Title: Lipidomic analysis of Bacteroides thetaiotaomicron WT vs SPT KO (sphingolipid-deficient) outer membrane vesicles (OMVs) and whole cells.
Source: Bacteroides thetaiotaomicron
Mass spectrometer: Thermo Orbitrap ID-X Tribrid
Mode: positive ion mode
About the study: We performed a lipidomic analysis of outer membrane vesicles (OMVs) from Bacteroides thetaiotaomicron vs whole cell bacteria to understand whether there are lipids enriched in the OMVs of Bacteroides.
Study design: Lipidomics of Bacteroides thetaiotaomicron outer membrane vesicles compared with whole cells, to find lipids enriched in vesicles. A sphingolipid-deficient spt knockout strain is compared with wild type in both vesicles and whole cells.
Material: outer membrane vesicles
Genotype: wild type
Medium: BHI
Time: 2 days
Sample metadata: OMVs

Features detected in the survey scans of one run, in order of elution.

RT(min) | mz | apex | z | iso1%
2.21 | 372.187 | 7.2e4 | - | -
2.31 | 416.213 | 1.2e5 | 1 | 19
2.35 | 264.217 | 7.5e4 | 1 | 14
2.38 | 228.196 | 1.1e5 | - | -
2.38 | 279.236 | 6.2e4 | - | -
2.38 | 460.239 | 1.4e5 | 1 | 21
2.39 | 246.206 | 4.0e5 | 1 | 16
2.40 | 278.233 | 3.7e5 | - | -
2.41 | 388.254 | 6.3e4 | - | -
2.44 | 263.081 | 5.3e4 | 1 | 18
2.45 | 504.265 | 2.0e5 | - | -
2.50 | 432.280 | 1.4e5 | 1 | 20
2.51 | 467.301 | 6.5e4 | 2 | 48
2.51 | 490.286 | 6.3e4 | - | -
2.52 | 548.291 | 1.8e5 | 1 | 22
2.55 | 260.222 | 2.5e5 | - | -
2.56 | 592.318 | 1.0e5 | - | -
2.56 | 476.307 | 2.7e5 | 1 | 22
2.58 | 534.312 | 9.4e4 | 1 | 26
2.59 | 489.315 | 1.0e5 | 2 | 36
2.61 | 578.338 | 6.4e4 | 1 | 33
2.63 | 520.333 | 3.3e5 | 1 | 22
2.63 | 511.328 | 7.4e4 | 2 | 50
2.68 | 292.248 | 1.7e5 | - | -
2.68 | 242.211 | 5.0e4 | - | -
2.69 | 564.359 | 2.9e5 | 1 | 25
2.72 | 226.141 | 5.9e4 | - | -
2.72 | 288.253 | 1.2e5 | 1 | 18
2.73 | 306.264 | 3.9e5 | 1 | 17
2.73 | 274.238 | 3.8e5 | 1 | 17
2.73 | 256.227 | 1.5e5 | 1 | 14
2.74 | 467.301 | 6.2e4 | 2 | 48
2.74 | 608.385 | 1.7e5 | 1 | 30
2.77 | 489.315 | 6.9e4 | 2 | 53
2.79 | 652.412 | 1.1e5 | 1 | 28
2.81 | 511.328 | 6.0e4 | 2 | 45
2.84 | 696.438 | 6.4e4 | 1 | 35
2.87 | 286.238 | 1.1e5 | 1 | 22
2.90 | 275.241 | 5.1e4 | - | -
2.92 | 274.238 | 4.1e5 | - | -
2.92 | 321.131 | 1.9e5 | 1 | 18
2.92 | 256.227 | 1.7e5 | - | -
2.93 | 318.264 | 1.7e5 | 1 | 18
2.95 | 423.275 | 5.4e4 | 2 | 38
2.97 | 362.186 | 9.3e4 | 1 | 20
2.98 | 445.288 | 9.6e4 | 2 | 44
3.00 | 243.120 | 2.5e5 | 1 | 9
3.00 | 467.301 | 1.3e5 | 2 | 42
3.02 | 489.315 | 1.6e5 | 2 | 37
3.03 | 318.264 | 1.6e5 | 1 | 18
3.03 | 398.239 | 7.4e4 | 1 | 18
3.05 | 511.328 | 9.6e4 | 2 | 46
3.06 | 270.243 | 2.1e5 | 1 | 18
3.07 | 323.206 | 2.0e5 | - | -
3.07 | 345.188 | 5.7e4 | - | -
3.07 | 302.269 | 1.8e5 | 1 | 19
3.07 | 533.341 | 6.1e4 | 2 | 54
3.11 | 520.349 | 1.2e5 | 1 | 28
3.13 | 367.233 | 7.9e4 | 1 | 21
3.13 | 304.248 | 5.3e4 | - | -
3.13 | 353.145 | 5.1e4 | 1 | 27
3.13 | 384.259 | 9.6e4 | 1 | 20
3.14 | 270.243 | 1.3e5 | - | -
3.14 | 302.269 | 1.2e5 | 1 | 20
3.14 | 228.933 | 1.0e5 | - | -
3.14 | 331.209 | 7.3e4 | 1 | 18
3.15 | 243.120 | 3.0e5 | 1 | 10
3.15 | 249.112 | 5.4e4 | - | -
3.16 | 336.274 | 7.3e4 | - | -
3.17 | 254.173 | 2.1e5 | 1 | 12
3.17 | 257.136 | 1.1e5 | - | -
3.17 | 332.280 | 1.1e5 | 1 | 22
3.17 | 222.146 | 6.9e4 | - | -
3.17 | 456.280 | 5.7e4 | 1 | 21
3.19 | 412.254 | 5.4e4 | 1 | 20
3.19 | 303.120 | 1.6e5 | 1 | 14
3.19 | 500.307 | 7.0e4 | 1 | 27
3.22 | 433.207 | 3.3e5 | 1 | 20
3.22 | 455.189 | 1.8e5 | 1 | 20
3.22 | 420.259 | 5.6e4 | 1 | 28
3.23 | 544.333 | 5.4e4 | 1 | 30
3.24 | 388.234 | 1.3e5 | 1 | 23
3.24 | 236.168 | 5.9e4 | - | -
3.24 | 442.301 | 1.9e5 | 1 | 20
3.24 | 254.223 | 9.4e4 | 1 | 15
3.24 | 410.275 | 5.5e4 | - | -
3.25 | 470.296 | 8.7e4 | 1 | 20
3.26 | 466.228 | 1.9e5 | 1 | 17
3.26 | 449.202 | 7.9e4 | - | -
3.26 | 471.184 | 7.1e4 | - | -
3.26 | 464.285 | 1.0e5 | - | -
3.27 | 454.301 | 1.6e5 | 1 | 22
3.27 | 514.322 | 1.6e5 | 1 | 30
3.27 | 266.173 | 1.3e5 | 1 | 11
3.27 | 378.924 | 5.9e4 | - | -
3.28 | 284.258 | 2.8e5 | 1 | 15
3.28 | 316.285 | 1.7e5 | 1 | 22
3.28 | 287.125 | 3.0e5 | 1 | 12
3.28 | 247.133 | 2.4e5 | 1 | 18
3.28 | 508.312 | 1.3e5 | 1 | 20
3.28 | 257.136 | 7.3e4 | - | -
3.29 | 558.349 | 2.5e5 | 1 | 25
3.30 | 498.328 | 3.5e5 | 1 | 23
3.30 | 249.196 | 6.7e4 | - | -
3.30 | 602.375 | 2.6e5 | 1 | 28
3.30 | 416.229 | 5.2e4 | - | -
3.31 | 552.338 | 1.3e5 | 1 | 26
3.31 | 560.364 | 5.1e4 | 1 | 31
3.32 | 646.401 | 2.2e5 | 1 | 33
3.32 | 604.391 | 5.8e4 | 1 | 42
3.33 | 398.275 | 2.5e5 | 1 | 19
3.33 | 690.427 | 1.6e5 | 1 | 34
3.33 | 596.364 | 1.5e5 | 1 | 31
3.34 | 381.249 | 2.1e5 | 1 | 26
3.34 | 734.454 | 8.9e4 | 1 | 44
3.34 | 236.072 | 6.2e4 | - | -
3.34 | 362.160 | 3.0e5 | 1 | 20
3.34 | 399.178 | 3.0e5 | 1 | 21
3.34 | 640.391 | 1.4e5 | 1 | 31
3.34 | 241.141 | 1.0e5 | - | -
3.34 | 367.115 | 5.8e4 | - | -
3.35 | 337.198 | 7.3e4 | 1 | 22
3.35 | 346.295 | 6.3e4 | 1 | 19
3.36 | 442.301 | 2.6e5 | 1 | 21
3.36 | 684.417 | 1.1e5 | 1 | 27
3.36 | 425.275 | 6.2e4 | - | -
3.37 | 718.459 | 2.2e5 | 1 | 40
3.37 | 794.511 | 2.1e5 | 1 | 42
3.37 | 762.485 | 7.5e4 | 1 | 40
3.37 | 514.322 | 5.3e4 | - | -
3.38 | 257.136 | 1.8e5 | 1 | 11
3.38 | 728.443 | 6.8e4 | 1 | 43
3.38 | 236.162 | 2.4e5 | - | -
3.38 | 389.251 | 7.7e4 | - | -
3.38 | 838.538 | 5.8e4 | - | -
3.38 | 371.062 | 5.8e4 | - | -
3.39 | 557.221 | 8.9e4 | 1 | 25
3.39 | 366.107 | 8.6e4 | - | -
3.39 | 535.239 | 5.9e4 | 1 | 33
3.40 | 261.110 | 2.5e5 | 1 | 13
3.40 | 426.074 | 5.9e4 | - | -
3.40 | 260.959 | 5.1e4 | - | -
3.42 | 357.188 | 7.6e4 | 1 | 14
3.42 | 238.178 | 8.7e4 | - | -
3.42 | 345.085 | 7.9e4 | - | -
3.42 | 233.117 | 7.2e4 | - | -
3.43 | 356.280 | 7.9e4 | - | -
3.43 | 261.066 | 5.9e4 | - | -
3.44 | 268.238 | 1.3e5 | 1 | 19
3.44 | 406.186 | 1.1e5 | 1 | 21
3.44 | 368.264 | 1.3e5 | 1 | 19
3.44 | 544.369 | 5.4e4 | 1 | 28
3.45 | 316.285 | 3.5e5 | 1 | 17
3.45 | 298.274 | 1.2e5 | 1 | 19
3.45 | 330.300 | 1.1e5 | 1 | 24
3.45 | 351.238 | 1.1e5 | - | -
3.45 | 396.259 | 8.1e4 | 1 | 22
3.45 | 227.070 | 7.5e4 | 1 | 17
3.46 | 280.188 | 1.5e5 | - | -
3.46 | 293.085 | 1.3e5 | - | -
3.46 | 588.396 | 8.1e4 | 1 | 34
3.47 | 473.272 | 1.3e5 | 1 | 22
3.47 | 227.212 | 1.1e5 | - | -
3.47 | 632.422 | 7.9e4 | 1 | 38
3.47 | 369.071 | 5.2e4 | - | -
3.48 | 676.448 | 6.8e4 | 1 | 38
3.48 | 373.186 | 2.1e5 | 1 | 22
3.48 | 390.213 | 8.3e4 | 1 | 17
3.48 | 249.055 | 5.7e4 | - | -
3.49 | 360.311 | 1.8e5 | 1 | 31
3.49 | 328.285 | 9.9e4 | 1 | 23
3.49 | 255.157 | 5.6e4 | - | -
3.50 | 307.097 | 6.2e4 | - | -
3.50 | 643.257 | 1.7e5 | 1 | 30
3.50 | 566.281 | 1.3e5 | 1 | 29
3.51 | 456.317 | 2.2e5 | 1 | 23
3.52 | 501.267 | 2.1e5 | 1 | 26
3.52 | 358.228 | 2.0e5 | 1 | 19
3.52 | 292.227 | 6.6e4 | 1 | 26
3.52 | 291.217 | 5.2e4 | - | -
3.54 | 324.251 | 7.6e4 | - | -
3.54 | 302.269 | 6.7e4 | - | -
3.54 | 244.191 | 1.8e5 | 1 | 18
3.54 | 258.206 | 1.5e5 | 1 | 15
3.54 | 240.196 | 9.6e4 | - | -
3.54 | 208.170 | 9.5e4 | - | -
3.54 | 273.206 | 7.2e4 | - | -
3.54 | 241.180 | 5.1e4 | - | -
3.55 | 339.157 | 4.1e5 | 1 | 18
3.55 | 211.169 | 2.5e5 | 1 | 16
3.55 | 334.201 | 1.4e5 | 1 | 22
3.55 | 544.369 | 6.1e4 | 1 | 26
3.55 | 315.178 | 5.3e4 | - | -
3.56 | 588.395 | 6.5e4 | 1 | 34
3.56 | 425.311 | 2.0e5 | 1 | 22
3.56 | 298.178 | 1.2e5 | - | -
3.56 | 255.159 | 7.1e4 | - | -
3.56 | 242.144 | 6.7e4 | - | -
3.56 | 229.180 | 6.6e4 | - | -
3.57 | 427.267 | 4.0e5 | 1 | 23
